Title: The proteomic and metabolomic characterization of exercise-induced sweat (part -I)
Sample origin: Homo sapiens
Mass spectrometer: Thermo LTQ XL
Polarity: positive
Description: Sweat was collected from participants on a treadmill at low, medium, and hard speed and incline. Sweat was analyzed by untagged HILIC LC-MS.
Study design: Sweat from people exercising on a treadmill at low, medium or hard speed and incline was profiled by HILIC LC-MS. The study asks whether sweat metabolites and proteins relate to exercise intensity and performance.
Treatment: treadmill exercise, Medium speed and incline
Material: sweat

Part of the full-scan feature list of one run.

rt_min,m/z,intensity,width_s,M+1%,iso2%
0.94,293.243,3.8e5,4,-,-
0.95,186.878,1.6e5,2,-,-
0.98,178.133,5.4e5,6,-,-
1.00,212.149,1.5e5,3,-,-
1.01,102.127,3.1e5,6,-,-
1.04,162.149,4.0e5,5,-,-
1.05,186.871,1.7e5,2,-,-
1.08,235.119,1.4e6,5,-,-
1.10,344.296,1.9e5,2,-,-
1.10,121.039,1.5e5,2,-,-
1.11,139.050,4.3e7,4,7,-
1.12,343.295,1.0e6,9,26,-
1.13,178.143,1.9e6,2,7,-
1.15,227.125,4.9e5,2,-,-
1.15,136.048,1.9e5,2,-,-
1.16,114.066,2.0e6,4,-,-
1.17,88.075,3.0e5,6,-,-
1.18,116.070,2.3e5,6,-,-
1.18,90.055,3.1e5,3,-,-
1.18,118.086,3.7e5,6,-,-
1.20,132.138,1.4e5,4,-,-
1.22,74.096,1.5e6,22,-,-
1.23,186.874,1.5e5,5,-,-
1.29,104.107,8.8e6,2,6,-
1.30,344.299,1.5e5,8,-,-
1.30,102.091,3.6e5,2,-,-
1.33,134.117,2.8e5,2,-,-
1.34,285.047,2.6e5,4,-,-
1.34,287.044,1.8e5,2,-,-
1.35,186.860,1.4e5,3,-,-
1.36,94.065,1.4e5,2,-,-
1.36,241.204,2.2e5,1,-,-
1.37,177.043,5.3e5,6,-,-
1.38,150.112,1.0e6,2,-,-
1.41,179.040,6.5e5,2,-,-
1.41,287.044,2.0e5,2,-,-
1.41,181.037,1.7e5,5,-,-
1.42,135.120,9.5e5,4,-,-
1.42,134.117,1.5e7,3,-,-
1.42,165.131,1.5e5,3,-,-
1.43,164.128,2.0e6,4,-,-
1.44,72.081,1.4e5,8,-,-
1.47,90.091,3.1e6,7,4,-
1.47,195.122,2.0e5,9,-,-
1.49,104.107,3.1e5,4,-,-
1.52,254.159,1.4e5,2,-,-
1.58,88.075,3.3e5,11,-,-
1.61,74.060,1.9e5,11,-,-
1.67,90.091,2.6e6,9,5,-
1.71,164.128,3.6e5,3,-,-
1.72,134.117,1.4e6,4,-,-
1.72,217.104,1.5e5,3,-,-
1.76,186.875,1.5e5,1,-,-
1.79,217.104,1.7e5,3,-,-
1.86,124.086,1.4e5,1,-,-
1.92,217.104,1.7e5,7,-,-
2.02,74.096,1.7e6,83,-,-
2.03,186.860,1.4e5,2,-,-
2.03,217.104,1.7e5,2,-,-
2.04,124.086,1.4e5,2,-,-
2.06,74.060,1.9e5,14,-,-
2.09,116.070,1.7e5,9,-,-
2.11,186.866,1.6e5,3,-,-
2.12,231.170,3.0e5,7,-,-
2.15,217.104,1.5e5,2,-,-
2.18,106.086,9.8e5,11,-,-
2.21,186.874,1.5e5,1,-,-
2.23,195.122,1.7e5,7,-,-
2.26,126.022,2.5e5,5,-,-
2.26,186.877,1.6e5,1,-,-
2.26,143.049,1.4e5,3,-,-
2.29,116.070,2.0e5,16,-,-
2.29,124.086,1.5e5,4,-,-
2.34,195.122,1.8e5,9,-,-
2.37,186.874,1.5e5,1,-,-
2.39,124.087,1.4e5,12,-,-
2.42,87.092,1.4e5,7,-,-
2.45,217.104,1.6e5,5,-,-
2.51,116.070,1.7e5,6,-,-
2.55,74.060,1.8e5,7,-,-
2.59,186.879,1.7e5,2,-,-
2.61,182.160,2.2e5,8,-,-
2.61,115.086,3.9e6,11,6,-
2.65,217.105,1.4e5,4,-,-
2.67,186.885,1.5e5,1,-,-
2.71,195.123,1.4e5,5,-,-
2.71,409.146,1.4e5,1,-,-
2.71,124.086,1.4e5,4,-,-
2.72,100.112,3.9e5,88,-,-
2.72,74.060,1.6e5,16,-,-
2.76,409.150,1.6e5,4,-,-
2.80,90.091,1.5e5,8,-,-
2.81,118.086,5.9e5,9,-,-
2.84,130.050,2.0e5,5,-,-
2.85,138.116,6.5e5,16,-,-
2.86,139.119,1.4e7,17,-,-
2.86,129.104,5.9e5,8,-,-
2.87,174.014,1.4e5,1,-,-
2.87,176.113,1.1e7,9,-,-
2.89,166.086,3.5e6,9,10,-
2.89,120.080,2.0e5,8,-,-
2.89,175.110,8.1e5,8,-,-
2.98,409.151,1.8e5,12,-,-
2.98,86.096,7.0e5,17,-,-
2.99,133.105,5.1e5,16,-,-
3.01,132.102,7.4e6,18,-,-
3.02,92.110,1.1e6,17,-,-
3.05,427.160,2.7e5,14,-,-
3.07,62.060,4.2e5,8,-,-
3.16,217.105,1.4e5,5,-,-
3.17,61.039,1.4e5,5,-,-
3.18,186.876,1.5e5,2,-,-
3.20,186.885,1.6e5,1,-,-
3.21,90.091,1.6e5,5,-,-
3.22,115.086,1.5e5,7,-,-
3.23,217.104,2.1e5,3,-,-
3.24,186.881,1.5e5,2,-,-
3.33,186.863,1.4e5,2,-,-
3.35,122.081,1.7e5,5,-,-
3.35,186.873,1.4e5,1,-,-
3.35,409.150,1.9e5,8,-,-
3.37,186.864,1.4e5,1,-,-
3.37,427.158,1.4e5,5,-,-
3.39,74.060,1.4e5,5,-,-
3.39,156.072,6.1e6,8,-,-
3.39,158.068,2.8e5,7,-,-
3.39,138.048,3.5e5,7,-,-
3.40,109.063,1.8e5,7,-,-
3.41,150.058,4.6e5,7,-,-
3.41,155.069,3.0e5,7,-,-
3.42,186.894,1.5e5,1,-,-
3.47,125.938,1.6e5,10,-,-
3.48,87.092,1.4e5,5,-,-
3.48,84.911,2.1e5,13,-,-
3.49,204.123,2.0e5,9,-,-
3.49,139.050,1.4e5,4,-,-
3.50,195.123,2.0e5,24,-,-
3.55,139.050,1.5e5,6,-,-
3.58,74.060,1.7e5,12,-,-
3.58,186.874,1.7e5,3,-,-
3.60,409.150,1.9e5,4,-,-
3.61,205.097,2.8e6,8,-,-
3.61,186.868,1.4e5,1,-,-
3.62,206.101,3.3e5,5,-,-
3.64,188.070,5.0e5,7,-,-
3.64,427.161,3.0e5,5,-,-
3.66,123.096,1.7e5,7,-,-
3.67,77.091,4.9e5,8,-,-
3.68,118.086,5.9e6,9,6,-
3.68,124.100,5.6e6,9,-,-
3.68,72.081,6.5e5,8,-,-
3.70,186.883,1.6e5,1,-,-
3.70,74.060,1.5e5,2,-,-
3.70,70.065,2.8e5,7,-,-
3.72,122.084,1.2e7,8,-,-
3.72,116.070,9.1e6,8,6,-
3.72,121.081,3.4e5,7,-,-
3.72,139.050,1.9e5,2,-,-
3.73,75.075,2.6e5,5,-,-
3.74,186.872,1.6e5,1,-,-
3.75,139.049,1.4e5,1,-,-
3.77,186.874,1.4e5,2,-,-
3.86,79.982,1.5e5,2,-,-
3.87,80.986,1.7e5,19,-,-
3.90,122.924,1.7e6,18,-,-
3.90,79.982,1.8e5,5,-,-
3.92,124.922,2.3e5,12,-,-
3.94,290.847,7.9e5,18,-,-
3.94,186.878,1.4e5,2,-,-
3.96,79.989,3.7e7,26,-,-
3.96,81.988,3.0e6,24,-,-
3.96,208.883,2.3e5,16,-,-
3.96,206.886,1.0e6,20,-,-
3.97,292.845,2.8e5,13,-,-
3.99,79.982,2.0e5,2,-,-
3.99,80.993,8.5e5,22,-,-
4.02,74.060,1.5e5,3,-,-
4.04,79.981,1.4e5,2,-,-
4.04,79.997,2.0e5,5,-,-
4.05,79.983,1.5e5,2,-,-
4.14,186.878,1.9e5,1,-,-
4.17,74.060,1.7e5,21,-,-
4.21,233.078,1.6e5,2,-,-
4.22,182.081,1.2e6,8,-,-
4.22,192.108,1.8e6,9,-,-
4.28,233.078,1.4e5,6,-,-
4.37,90.055,1.5e5,1,-,-
4.44,186.874,1.6e5,1,-,-
4.51,186.881,1.5e5,2,-,-
4.51,186.867,1.4e5,3,-,-
4.56,118.086,1.4e6,8,-,-
4.57,235.165,2.6e5,5,-,-
4.60,174.938,1.9e5,2,-,-
4.61,242.925,2.9e5,3,-,-
4.62,186.863,1.5e5,3,-,-
4.63,64.008,2.6e5,5,-,-
4.64,64.011,5.1e5,1,-,-
4.65,65.019,1.9e6,15,-,-
4.65,186.878,1.6e5,1,-,-
4.66,186.873,2.2e5,1,-,-
4.66,295.942,1.7e5,9,-,-
4.67,106.039,1.6e5,4,-,-
4.67,430.913,1.3e6,12,-,-
4.67,64.011,1.0e6,2,-,-
4.67,64.006,1.9e5,3,-,-
4.67,226.951,1.2e7,14,-,-
4.67,158.964,8.9e6,14,-,-
4.67,90.976,5.7e6,15,-,-
4.67,132.003,1.6e6,10,-,-
4.69,228.955,1.6e5,9,-,-
4.70,294.939,3.4e6,13,-,-
4.70,362.926,2.6e6,13,-,-
4.70,199.990,1.7e5,7,-,-
4.70,90.091,2.4e5,8,-,-
4.71,64.016,8.2e7,16,-,-
4.71,105.042,1.7e7,15,-,-
4.73,227.955,4.3e5,14,-,-
4.73,159.967,2.3e5,8,-,-
4.74,106.045,7.6e5,14,-,-
4.74,65.013,3.5e5,13,-,-
4.75,363.930,1.7e5,6,-,-
4.76,498.900,5.1e5,11,-,-
4.76,136.982,2.5e5,7,-,-
4.77,64.007,2.1e5,6,-,-
4.79,186.874,1.5e5,3,-,-
4.80,64.020,4.1e5,2,-,-
4.80,115.086,4.1e5,27,-,-
4.80,199.990,1.8e5,3,-,-
4.82,64.025,1.5e5,2,-,-
4.83,64.009,2.6e5,2,-,-
4.84,64.022,3.0e5,6,-,-
4.87,186.881,1.5e5,4,-,-
4.88,64.020,2.8e5,1,-,-
4.92,124.100,1.5e5,2,-,-
4.93,64.019,2.7e5,2,-,-
4.95,74.060,1.6e5,14,-,-
4.96,90.091,2.0e5,8,-,-
5.01,124.100,1.5e5,7,-,-
5.03,81.988,2.3e5,18,-,-
5.04,362.928,1.6e5,4,-,-
5.10,124.100,1.6e5,5,-,-
5.14,186.877,1.6e5,2,-,-
5.22,164.029,1.7e5,5,-,-
5.23,125.076,1.5e5,6,-,-
5.26,195.122,1.6e5,5,-,-
5.28,90.091,1.5e5,14,-,-
5.32,120.065,3.6e5,17,-,-
5.34,125.076,1.6e5,8,-,-
5.40,87.091,1.9e5,17,-,-
5.40,90.091,1.8e5,24,-,-
5.41,90.976,1.7e5,5,-,-
5.43,409.150,1.7e5,5,-,-
5.44,162.112,2.5e5,5,-,-
5.44,427.159,2.3e5,4,-,-
5.45,94.062,1.1e6,5,-,-
5.46,90.055,4.7e6,5,-,-
5.46,226.951,1.4e5,2,-,-
5.47,91.058,1.5e5,4,-,-
5.54,186.875,1.4e5,1,-,-
5.55,186.868,1.5e5,1,-,-
5.66,72.081,1.4e5,12,-,-
5.68,186.879,1.5e5,2,-,-
5.73,150.013,2.7e5,7,-,-
5.75,132.076,5.0e5,3,-,-
5.75,186.882,1.6e5,2,-,-
5.77,106.050,1.9e6,3,-,-
5.77,133.060,8.2e5,2,-,-
5.78,186.878,1.8e5,2,-,-
5.78,177.024,1.6e5,4,-,-
5.81,147.076,2.0e5,3,-,-
5.82,72.081,1.4e5,2,-,-
5.86,247.140,3.4e5,4,-,-
5.88,72.081,1.5e5,3,-,-
5.88,75.100,1.5e5,4,-,-
5.91,76.039,8.1e5,4,-,-
5.91,81.988,2.3e5,4,-,-
5.95,115.086,1.6e5,4,-,-
6.03,75.100,2.1e5,5,-,-
6.05,267.109,3.3e5,2,-,-
6.05,87.091,2.5e5,12,-,-
6.13,186.878,1.6e5,4,-,-
6.17,186.872,1.6e5,1,-,-
6.22,124.087,1.4e5,10,-,-
6.30,286.150,1.8e5,1,-,-
6.30,186.866,1.6e5,1,-,-
6.30,72.080,1.6e5,12,-,-
6.31,176.103,1.4e7,2,6,-
6.31,159.076,2.4e6,2,-,-
6.31,198.085,5.7e5,3,-,-
6.31,351.198,2.3e5,2,-,-
6.32,115.086,1.9e5,11,-,-
6.33,186.889,1.6e5,2,-,-
6.36,75.100,1.6e5,5,-,-
6.41,76.039,1.4e5,2,-,-
6.43,168.076,3.5e5,2,-,-
6.44,154.074,3.7e6,2,-,-
6.44,148.060,2.2e6,2,-,-
6.44,136.064,2.2e5,2,-,-
6.44,75.100,1.4e5,6,-,-
6.45,86.096,1.7e5,7,-,-
6.46,124.087,1.5e5,1,-,-
6.49,186.878,1.8e5,1,-,-
6.51,156.077,6.0e6,4,7,-
6.51,110.071,2.0e5,3,-,-
6.51,164.084,1.4e5,3,-,-
6.52,165.088,3.0e6,6,-,-
6.54,72.081,1.5e5,7,-,-
6.59,139.055,4.7e5,1,-,-
6.59,134.044,6.5e5,1,-,-
6.62,75.100,1.8e5,4,-,-
6.64,355.009,1.6e5,1,-,-
6.66,124.086,1.7e5,1,-,-
6.67,86.096,1.6e5,3,-,-
6.69,87.091,2.0e5,25,-,-
6.69,72.080,1.8e5,19,-,-
6.69,249.108,1.6e5,1,-,-
6.69,124.087,1.7e5,4,-,-
6.72,90.091,2.6e5,8,-,-
6.78,75.100,1.9e5,35,-,-
6.81,205.082,1.6e5,1,-,-
6.83,235.092,2.2e5,2,-,-
6.84,73.076,1.4e5,2,-,-
6.85,156.077,1.8e5,4,-,-
6.91,186.864,1.7e5,1,-,-
6.92,186.889,1.7e5,2,-,-
6.92,124.087,1.4e5,3,-,-
6.96,212.149,1.6e5,3,-,-
7.03,86.096,1.5e5,7,-,-
7.04,124.087,1.8e5,7,-,-
7.04,72.081,1.5e5,6,-,-
7.05,139.119,1.9e5,18,-,-
7.07,186.873,1.7e5,1,-,-
7.13,72.081,1.8e5,5,-,-
7.16,124.087,1.4e5,2,-,-
7.20,176.122,5.1e5,3,-,-
7.21,184.122,2.2e5,3,-,-
7.21,175.119,8.9e6,3,-,-
7.21,185.127,6.6e6,3,-,-
7.21,359.238,4.3e5,2,-,-
7.21,369.248,1.4e5,2,-,-
7.21,349.231,2.6e5,2,-,-
7.21,249.045,1.2e6,3,-,-
7.21,186.889,1.6e5,1,-,-
7.22,79.989,8.1e5,85,-,-
7.25,139.119,1.7e5,3,-,-
7.28,72.081,1.4e5,8,-,-
7.31,139.119,1.8e5,2,-,-
7.31,186.886,1.8e5,1,-,-
7.32,75.100,1.6e5,6,-,-
7.32,86.096,1.5e5,1,-,-
7.34,175.119,6.1e5,4,-,-
7.35,154.123,2.6e5,2,-,-
7.36,130.086,4.3e5,2,-,-
7.36,155.127,6.7e6,3,-,-
7.36,147.113,3.7e6,2,6,-
7.36,137.103,4.9e5,3,-,-
7.36,185.127,4.0e5,4,-,-
7.38,186.885,1.7e5,2,-,-
7.38,75.100,1.5e5,8,-,-
7.41,124.087,1.6e5,4,-,-
7.42,139.119,1.9e5,2,-,-
7.42,133.097,6.7e6,3,6,-
7.42,116.070,8.6e5,4,-,-
7.42,285.119,1.5e5,2,-,-
7.43,115.086,9.9e5,4,-,-
7.43,86.096,1.8e5,13,-,-
7.47,186.853,1.6e5,1,-,-
7.49,186.880,1.6e5,2,-,-
7.51,124.086,1.4e5,6,-,-
7.52,90.091,2.6e5,5,-,-
7.52,75.100,1.9e5,2,-,-
7.54,155.127,1.4e5,2,-,-
7.54,72.081,1.8e5,11,-,-
7.56,186.871,1.8e5,1,-,-
7.60,86.096,1.9e5,8,-,-
7.61,74.096,3.7e6,299,-,-
7.63,139.119,2.2e5,7,-,-
7.63,186.881,1.8e5,1,-,-
7.65,186.877,2.0e5,1,-,-
7.66,72.080,1.4e5,1,-,-
7.66,75.100,2.3e5,16,-,-
7.67,139.119,1.5e5,3,-,-
7.69,72.081,1.7e5,2,-,-
7.72,139.119,1.5e5,1,-,-
7.75,186.872,2.9e5,1,-,-
7.75,105.042,4.9e5,13,-,-
7.76,86.096,1.7e5,12,-,-
7.77,139.119,1.5e5,4,-,-
7.81,72.081,1.9e5,1,-,-
7.83,83.060,1.5e5,2,-,-
7.85,186.870,2.0e5,2,-,-
7.86,72.080,1.4e5,2,-,-
7.87,124.087,1.6e5,3,-,-
7.87,186.887,1.5e5,2,-,-
7.93,72.081,1.5e5,3,-,-
7.94,186.879,1.7e5,3,-,-
7.97,124.086,1.7e5,3,-,-
8.03,72.080,1.7e5,5,-,-
8.05,86.096,1.7e5,3,-,-
8.07,115.086,1.8e5,7,-,-
